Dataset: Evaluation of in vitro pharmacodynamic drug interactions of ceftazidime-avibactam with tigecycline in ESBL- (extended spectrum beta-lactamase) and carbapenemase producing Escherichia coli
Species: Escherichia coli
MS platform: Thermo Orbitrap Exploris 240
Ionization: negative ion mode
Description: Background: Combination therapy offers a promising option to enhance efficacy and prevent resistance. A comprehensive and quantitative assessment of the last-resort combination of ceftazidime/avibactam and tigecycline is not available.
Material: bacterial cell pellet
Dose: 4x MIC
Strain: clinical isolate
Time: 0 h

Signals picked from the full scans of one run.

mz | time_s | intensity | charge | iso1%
201.9971 | 720 | 1.1e6 | 1 | 6
257.0281 | 720 | 1.1e6 | 1 | 9
300.9919 | 720 | 1.8e5 | - | -
316.9660 | 720 | 1.6e5 | - | -
146.9661 | 720 | 1.4e6 | - | -
99.0088 | 720 | 1.4e6 | 1 | 4
216.9447 | 720 | 8.8e5 | 1 | 5
273.0020 | 720 | 2.6e5 | - | -
171.0066 | 720 | 2.2e5 | - | -
279.0099 | 720 | 2.0e5 | - | -
199.0225 | 720 | 1.7e5 | - | -
294.9839 | 720 | 1.2e5 | - | -
397.0370 | 720 | 1.1e5 | - | -
217.9448 | 720 | 9.3e4 | 1 | 16
117.0032 | 722 | 1.9e5 | - | -
146.9661 | 723 | 1.5e6 | - | -
145.0143 | 723 | 3.0e5 | - | -
117.0023 | 723 | 2.5e5 | - | -
61.0181 | 723 | 1.9e6 | - | -
99.0088 | 723 | 6.5e5 | - | -
229.0119 | 723 | 1.9e5 | - | -
401.0162 | 724 | 1.5e5 | 1 | 10
61.0182 | 724 | 1.9e6 | - | -
235.9537 | 725 | 1.3e5 | - | -
227.9369 | 725 | 9.6e4 | - | -
145.0143 | 726 | 1.5e6 | 1 | 6
101.0245 | 726 | 6.2e5 | 1 | 4
158.9393 | 726 | 2.7e5 | - | -
347.0402 | 726 | 1.6e5 | 1 | 14
606.0741 | 726 | 2.2e6 | 1 | 19
155.0019 | 726 | 5.8e5 | - | -
628.0558 | 726 | 4.1e5 | 1 | 19
302.5336 | 726 | 2.9e5 | 1 | 5
179.0383 | 726 | 1.7e5 | - | -
644.0298 | 726 | 1.3e5 | 1 | 20
286.9120 | 726 | 1.1e5 | - | -
237.9530 | 726 | 8.0e4 | - | -
61.0181 | 727 | 2.0e6 | - | -
116.9286 | 727 | 6.8e5 | - | -
208.9347 | 727 | 2.5e5 | - | -
313.9311 | 727 | 1.3e5 | - | -
210.9318 | 727 | 1.1e5 | - | -
250.9817 | 728 | 1.5e5 | - | -
278.0006 | 728 | 1.3e5 | - | -
117.0194 | 729 | 1.8e6 | - | -
146.9660 | 730 | 1.4e6 | - | -
131.0351 | 731 | 2.1e5 | 1 | 6
306.0498 | 731 | 5.9e5 | 1 | 9
146.9661 | 732 | 1.6e6 | - | -
243.0987 | 732 | 3.9e5 | 1 | 13
119.0171 | 732 | 2.3e5 | - | -
61.0181 | 733 | 1.9e6 | - | -
314.9305 | 733 | 9.0e4 | - | -
156.9910 | 734 | 4.6e5 | - | -
196.9945 | 734 | 1.2e5 | - | -
116.9286 | 735 | 6.0e5 | - | -
172.9581 | 735 | 3.1e5 | - | -
156.9911 | 736 | 3.9e5 | - | -
247.0937 | 736 | 2.5e5 | 1 | 11
233.0780 | 736 | 1.6e5 | - | -
106.0412 | 736 | 1.3e5 | - | -
61.0182 | 737 | 1.9e6 | - | -
131.0351 | 737 | 1.4e5 | - | -
119.0171 | 737 | 2.2e5 | - | -
61.0181 | 738 | 1.9e6 | - | -
116.9287 | 739 | 6.2e5 | - | -
232.9248 | 739 | 8.0e4 | - | -
136.8634 | 741 | 7.9e4 | - | -
562.0481 | 741 | 1.0e5 | 1 | 23
155.0019 | 742 | 5.9e5 | - | -
606.0744 | 742 | 2.0e5 | 1 | 18
273.1206 | 743 | 1.0e6 | 1 | 9
255.1101 | 743 | 2.3e5 | 1 | 10
393.5421 | 743 | 1.9e5 | - | -
766.1073 | 743 | 1.3e5 | - | -
232.0077 | 743 | 1.3e5 | - | -
295.1025 | 743 | 8.9e4 | - | -
229.9526 | 743 | 8.1e4 | - | -
156.9911 | 744 | 3.9e5 | - | -
61.9879 | 744 | 1.1e5 | - | -
106.0412 | 745 | 2.0e5 | - | -
96.9697 | 746 | 1.4e6 | - | -
134.8948 | 746 | 1.3e6 | - | -
233.0781 | 746 | 1.0e6 | 1 | 8
129.0195 | 746 | 6.3e5 | 1 | 5
78.9591 | 746 | 3.6e5 | - | -
359.9798 | 746 | 1.0e5 | - | -
272.8834 | 747 | 8.2e5 | - | -
195.9060 | 747 | 6.3e5 | - | -
246.9553 | 747 | 3.0e5 | - | -
65.0146 | 747 | 2.2e5 | - | -
192.9116 | 747 | 1.8e5 | - | -
184.9550 | 747 | 1.5e5 | - | -
227.1039 | 747 | 1.0e5 | - | -
61.0182 | 748 | 2.0e6 | - | -
245.1144 | 748 | 3.0e5 | 1 | 12
273.8832 | 748 | 1.5e5 | 1 | 19
350.8611 | 748 | 9.8e4 | 1 | 25
182.9971 | 748 | 2.3e5 | - | -
352.8502 | 748 | 8.8e4 | - | -
198.9835 | 748 | 8.4e4 | - | -
274.8724 | 749 | 5.2e5 | - | -
178.8845 | 749 | 9.5e5 | - | -
194.9007 | 749 | 4.2e5 | - | -
198.8934 | 749 | 2.5e5 | 1 | 8
198.9180 | 749 | 1.2e5 | - | -
179.8846 | 749 | 1.2e5 | - | -
434.8647 | 749 | 1.1e5 | - | -
296.8203 | 749 | 1.1e5 | - | -
236.9028 | 749 | 1.0e5 | - | -
428.8566 | 749 | 9.6e4 | - | -
194.9467 | 750 | 2.1e6 | - | -
176.9361 | 750 | 1.7e6 | - | -
197.8951 | 750 | 1.0e6 | 1 | 11
216.9286 | 750 | 3.3e5 | - | -
412.8829 | 750 | 2.2e5 | - | -
229.0120 | 750 | 1.3e5 | - | -
328.9374 | 750 | 8.3e4 | - | -
231.0988 | 751 | 6.3e5 | 1 | 12
292.9236 | 751 | 3.2e5 | - | -
254.9134 | 751 | 3.1e5 | - | -
213.0882 | 751 | 3.1e5 | 1 | 10
178.9729 | 751 | 2.1e5 | - | -
329.0758 | 751 | 1.6e5 | 1 | 10
278.9498 | 751 | 9.8e4 | - | -
158.9256 | 751 | 9.7e4 | - | -
334.8799 | 751 | 9.4e4 | - | -
532.8412 | 751 | 8.8e4 | - | -
78.9591 | 751 | 1.4e6 | - | -
174.9471 | 751 | 7.1e5 | - | -
314.9056 | 751 | 3.8e5 | - | -
330.8796 | 751 | 1.3e5 | - | -
207.9922 | 751 | 1.0e5 | - | -
184.9859 | 751 | 1.0e5 | - | -
314.8803 | 751 | 8.6e4 | - | -
232.9025 | 752 | 1.3e5 | - | -
133.9919 | 752 | 1.0e5 | - | -
61.0182 | 754 | 2.0e6 | - | -
450.8386 | 754 | 8.6e4 | - | -
152.9865 | 754 | 3.4e5 | - | -
257.9748 | 754 | 9.1e4 | - | -
141.0171 | 755 | 2.4e6 | - | -
191.0199 | 755 | 1.1e6 | 1 | 6
65.0146 | 755 | 1.7e5 | - | -
234.9138 | 755 | 8.6e4 | - | -
350.8611 | 755 | 8.4e4 | 1 | 25
272.8834 | 756 | 7.4e5 | - | -
195.9060 | 756 | 5.3e5 | 1 | 10
192.9116 | 756 | 1.8e5 | - | -
273.8832 | 756 | 1.4e5 | - | -
336.8877 | 756 | 1.1e5 | - | -
106.0412 | 756 | 6.1e5 | - | -
147.0300 | 757 | 2.4e6 | - | -
217.0831 | 758 | 2.6e5 | 1 | 9
313.9312 | 758 | 8.8e4 | - | -
235.9537 | 759 | 1.2e5 | - | -
106.0412 | 761 | 1.1e6 | - | -
83.0252 | 761 | 8.2e5 | - | -
65.0146 | 761 | 4.3e5 | - | -
62.7837 | 761 | 3.2e5 | - | -
68.0142 | 761 | 1.7e5 | - | -
91.0303 | 761 | 1.7e5 | - | -
109.0409 | 761 | 1.6e5 | - | -
132.0569 | 761 | 8.5e4 | - | -
124.0518 | 761 | 8.2e4 | - | -
523.9994 | 761 | 8.1e4 | - | -
205.0355 | 762 | 1.8e5 | - | -
87.0088 | 762 | 9.3e4 | - | -
62.7838 | 762 | 4.8e5 | - | -
587.0297 | 762 | 4.0e5 | 1 | 18
448.0047 | 762 | 1.8e5 | 1 | 12
603.0037 | 762 | 1.7e5 | 1 | 17
194.9467 | 762 | 1.6e5 | - | -
685.0064 | 762 | 1.6e5 | 1 | 17
545.9811 | 762 | 1.1e5 | - | -
251.0038 | 762 | 8.4e4 | - | -
61.0182 | 763 | 2.1e6 | - | -
133.0144 | 764 | 5.6e5 | - | -
141.0171 | 764 | 2.3e6 | - | -
89.0245 | 764 | 4.0e5 | - | -
618.0854 | 765 | 4.7e5 | 1 | 17
61.0182 | 766 | 1.9e6 | - | -
96.9697 | 766 | 1.8e6 | - | -
259.0226 | 766 | 2.0e5 | 1 | 7
350.8610 | 767 | 8.2e4 | - | -
322.0449 | 767 | 1.1e6 | 1 | 9
233.0781 | 767 | 5.3e5 | 1 | 8
420.0222 | 767 | 9.4e4 | - | -
141.0171 | 768 | 2.3e6 | - | -
96.9697 | 768 | 1.5e6 | - | -
61.0183 | 769 | 1.9e6 | - | -
106.0412 | 769 | 3.0e5 | - | -
61.0181 | 771 | 2.0e6 | - | -
269.0128 | 771 | 1.7e5 | - | -
366.9903 | 771 | 8.4e4 | - | -
124.0197 | 771 | 1.3e5 | - | -
261.0382 | 772 | 1.4e6 | 1 | 6
246.0276 | 772 | 1.7e5 | - | -
83.0251 | 773 | 4.5e5 | - | -
106.0412 | 773 | 2.3e5 | - | -
